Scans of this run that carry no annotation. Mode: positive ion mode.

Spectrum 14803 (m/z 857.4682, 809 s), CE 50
x = { 110.0713,120.0808,129.1023,709.4303,788.7209 };
h = { 100,74,64,41,41 };

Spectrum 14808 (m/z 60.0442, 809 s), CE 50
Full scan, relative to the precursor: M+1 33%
x = { 42.0338,43.0178,60.0443 };
h = { 2,38,100 };

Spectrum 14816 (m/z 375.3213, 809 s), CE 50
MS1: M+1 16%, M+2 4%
x = { 50.2266,77.8281 };
h = { 97,100 };

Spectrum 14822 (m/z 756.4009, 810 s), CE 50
x = { 86.0960,93.0369,110.0708,255.2132,433.9567,537.6961 };
h = { 100,89,74,97,80,84 };

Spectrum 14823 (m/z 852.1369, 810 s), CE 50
x = { 110.0711,129.1020,228.4244,388.3983,456.5965 };
h = { 100,61,54,39,43 };

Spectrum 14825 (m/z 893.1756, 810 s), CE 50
x = { 825.9518 };
h = { 100 };

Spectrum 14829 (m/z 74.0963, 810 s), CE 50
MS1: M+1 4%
x = { 46.0651,74.0964 };
h = { 11,100 };

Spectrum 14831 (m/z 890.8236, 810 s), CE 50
x = { 453.2131,553.3020,654.3542,728.9061,749.4407,767.4529,829.4293,888.0131 };
h = { 44,53,100,66,59,100,48,64 };

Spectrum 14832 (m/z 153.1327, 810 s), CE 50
x = { 42.7640,44.2256,52.1215,89.0975,136.1069 };
h = { 6,7,6,100,21 };

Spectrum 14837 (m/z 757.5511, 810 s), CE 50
x = { 573.0685 };
h = { 100 };

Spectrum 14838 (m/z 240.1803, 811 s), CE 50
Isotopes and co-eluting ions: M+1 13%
x = { 93.3923,121.9384,129.9786,228.4242 };
h = { 72,85,86,100 };

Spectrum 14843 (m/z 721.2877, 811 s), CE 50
x = { 84.0806,86.0966,110.0713,474.9088 };
h = { 100,69,80,51 };

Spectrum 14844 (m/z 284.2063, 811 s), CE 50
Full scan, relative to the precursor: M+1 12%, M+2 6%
x = { 56.3273,63.0834,74.3817,116.6032,143.9164 };
h = { 100,81,96,98,90 };

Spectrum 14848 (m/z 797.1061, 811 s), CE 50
x = { 543.7499,654.3621,706.6721 };
h = { 62,100,69 };

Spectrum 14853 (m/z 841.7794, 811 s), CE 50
x = { 613.3560,654.3569,655.3764,767.4395,838.8459 };
h = { 74,89,86,100,84 };

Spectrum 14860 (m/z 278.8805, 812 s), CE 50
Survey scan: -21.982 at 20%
x = { 50.3902,54.6038,76.8274,138.8759,180.9049,228.4236 };
h = { 65,76,81,78,78,100 };

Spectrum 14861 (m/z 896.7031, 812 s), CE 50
x = { 727.8015,849.2128 };
h = { 97,100 };

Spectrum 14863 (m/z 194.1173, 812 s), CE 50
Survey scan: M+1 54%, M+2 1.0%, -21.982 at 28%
x = { 57.9446,58.0651,107.0494,135.0441,194.1176 };
h = { 5,25,14,100,59 };

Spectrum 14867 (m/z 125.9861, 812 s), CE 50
x = { 49.6566,54.7577,65.5246,68.1545,84.9595,108.0445 };
h = { 29,27,23,28,35,100 };

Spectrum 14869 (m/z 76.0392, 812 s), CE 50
x = { 43.4333,76.0395 };
h = { 73,100 };

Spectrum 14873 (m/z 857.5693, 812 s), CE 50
x = { 110.0713,120.0812,129.1022,445.4768,498.7589 };
h = { 100,45,90,53,48 };

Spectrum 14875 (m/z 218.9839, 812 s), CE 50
x = { 49.8964,63.7703,85.3392 };
h = { 91,100,95 };

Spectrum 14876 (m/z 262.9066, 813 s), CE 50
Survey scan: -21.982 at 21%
x = { 143.4070,164.9308,228.4208 };
h = { 46,100,73 };

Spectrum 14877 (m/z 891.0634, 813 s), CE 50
x = { 453.2149,524.2469,553.3102,654.3513,655.3619,693.3790,767.4399,877.2498 };
h = { 61,62,62,95,66,54,100,56 };

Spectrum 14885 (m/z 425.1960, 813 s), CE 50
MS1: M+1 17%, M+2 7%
x = { 95.0607,116.1287,202.0417,219.0698,235.0659,278.1434,379.8452 };
h = { 78,36,33,100,49,64,35 };

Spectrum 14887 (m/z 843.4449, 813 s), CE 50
x = { 539.9642 };
h = { 100 };

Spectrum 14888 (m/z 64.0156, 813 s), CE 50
x = { 42.3102,46.3262,51.6411,58.2396,59.6523,62.2951 };
h = { 87,100,72,78,78,81 };

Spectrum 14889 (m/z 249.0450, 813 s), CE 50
x = { 75.0853,77.0094,77.0275,90.0517,124.0186,155.9902 };
h = { 42,60,69,42,100,63 };

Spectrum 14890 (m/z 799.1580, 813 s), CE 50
x = { 503.3812,787.4764 };
h = { 99,100 };

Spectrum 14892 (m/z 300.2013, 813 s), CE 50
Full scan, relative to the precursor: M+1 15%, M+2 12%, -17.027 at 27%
x = { 58.0835,60.1958,118.0999,126.8663,248.4806 };
h = { 87,100,92,88,85 };

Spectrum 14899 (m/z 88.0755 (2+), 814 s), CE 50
x = { 43.0178,46.0816,51.3450,63.9585,65.5604,70.0651,70.7672,88.0757,158.6133 };
h = { 20,8,9,8,8,54,7,100,8 };

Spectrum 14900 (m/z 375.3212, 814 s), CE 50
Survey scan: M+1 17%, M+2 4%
x = { 75.3612,222.6190,248.1413,367.2697 };
h = { 100,83,86,93 };

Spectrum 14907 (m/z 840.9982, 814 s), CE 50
x = { 538.2280 };
h = { 100 };

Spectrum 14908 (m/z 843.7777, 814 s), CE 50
x = { 449.6481,484.2817 };
h = { 96,100 };

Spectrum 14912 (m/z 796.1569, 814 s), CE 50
x = { 86.0965,94.6363,105.7710,110.0713,110.4961,192.7671 };
h = { 97,53,55,100,68,58 };

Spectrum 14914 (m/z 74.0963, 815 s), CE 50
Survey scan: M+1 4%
x = { 46.0651,74.0964 };
h = { 10,100 };

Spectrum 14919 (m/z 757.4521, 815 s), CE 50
x = { 654.3807 };
h = { 100 };

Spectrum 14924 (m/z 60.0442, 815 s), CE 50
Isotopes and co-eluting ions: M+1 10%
x = { 42.0338,43.0178,60.0443 };
h = { 1,33,100 };

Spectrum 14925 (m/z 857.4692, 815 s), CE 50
x = { 790.0851 };
h = { 100 };

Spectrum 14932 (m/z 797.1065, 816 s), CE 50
x = { 403.4195,654.3589,767.4421 };
h = { 53,100,65 };

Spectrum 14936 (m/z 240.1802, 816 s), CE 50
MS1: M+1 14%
x = { 59.7446,115.8512 };
h = { 100,95 };

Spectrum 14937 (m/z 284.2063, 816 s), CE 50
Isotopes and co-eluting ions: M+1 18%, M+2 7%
x = { 58.3455,69.3754,160.2385,199.0826,217.8388 };
h = { 99,100,89,94,89 };

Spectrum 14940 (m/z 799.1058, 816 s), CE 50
x = { 456.2154 };
h = { 100 };

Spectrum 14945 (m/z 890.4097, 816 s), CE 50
x = { 528.2475,553.3120,637.3398,654.3587,767.4377,820.4786 };
h = { 54,57,54,100,97,77 };

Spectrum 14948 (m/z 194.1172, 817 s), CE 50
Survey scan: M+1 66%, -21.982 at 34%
x = { 58.0651,107.0492,135.0439,194.1174 };
h = { 29,23,100,64 };

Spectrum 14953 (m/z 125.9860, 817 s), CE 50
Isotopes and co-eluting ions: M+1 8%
x = { 74.9676,84.9602,108.0447 };
h = { 25,29,100 };

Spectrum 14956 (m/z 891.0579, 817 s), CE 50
x = { 412.2261,425.2270,445.2084,524.2488,553.3115,654.3586,655.3632,684.3668,767.4484,768.4423,772.9377,827.4483 };
h = { 48,45,45,67,75,94,55,49,100,84,50,52 };

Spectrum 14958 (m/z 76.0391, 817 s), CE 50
x = { 42.7587,46.1318,53.1076,63.6663,68.2182,76.0394 };
h = { 76,61,55,74,68,100 };

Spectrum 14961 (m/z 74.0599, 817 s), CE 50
x = { 46.0651,74.0603 };
h = { 100,9 };

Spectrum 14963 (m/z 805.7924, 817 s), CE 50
x = { 86.0962,110.0715,128.1575,129.1019,171.1102,209.1239,536.6903 };
h = { 70,100,32,59,42,38,38 };

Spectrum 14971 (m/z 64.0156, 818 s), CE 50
x = { 49.1856,49.7402,60.2544 };
h = { 73,89,100 };

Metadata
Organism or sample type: Homo sapiens (uninfected)
Acquired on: Thermo Orbitrap Exploris 240
Health: uninfected
Time: 8 h
Material: red blood cells
Treatment: vehicle (DMSO)
Run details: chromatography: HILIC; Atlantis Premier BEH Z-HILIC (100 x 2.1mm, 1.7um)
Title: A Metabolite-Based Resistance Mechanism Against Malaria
